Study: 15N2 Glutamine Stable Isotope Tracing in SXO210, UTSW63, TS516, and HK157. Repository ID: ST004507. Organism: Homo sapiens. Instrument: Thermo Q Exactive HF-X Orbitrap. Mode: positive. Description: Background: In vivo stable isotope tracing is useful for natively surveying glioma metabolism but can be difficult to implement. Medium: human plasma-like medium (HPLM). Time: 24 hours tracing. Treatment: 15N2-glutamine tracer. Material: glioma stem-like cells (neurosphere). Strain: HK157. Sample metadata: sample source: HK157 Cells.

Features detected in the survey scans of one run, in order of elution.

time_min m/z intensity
5.66 297.082 2.3e4
5.66 72.477 2.2e4
5.68 152.056 2.6e5
5.68 357.087 1.5e5
5.68 224.834 9.6e4
5.68 170.124 8.4e4
5.68 395.043 7.9e4
5.68 132.130 7.8e4
5.68 373.061 7.6e4
5.68 169.133 5.9e4
5.68 102.034 5.2e4
5.68 132.105 4.6e4
5.68 372.100 4.5e4
5.68 237.115 4.1e4
5.68 268.104 3.8e4
5.68 85.040 3.6e4
5.68 77.621 3.5e4
5.68 155.118 3.4e4
5.68 732.551 3.3e4
5.68 417.024 3.0e4
5.68 388.803 2.8e4
5.70 140.002 3.7e5
5.70 242.099 3.3e5
5.70 184.920 1.2e5
5.70 250.891 1.0e5
5.70 258.074 6.3e4
5.70 202.107 6.0e4
5.70 285.871 4.1e4
5.70 166.054 3.7e4
5.72 264.081 7.5e4
5.72 280.055 7.4e4
5.72 168.946 6.3e4
5.72 282.839 5.3e4
5.72 267.076 4.1e4
5.72 213.159 3.7e4
5.72 146.019 3.3e4
5.74 245.095 8.3e4
5.74 170.170 5.7e4
5.74 192.110 5.5e4
5.74 372.829 3.4e4
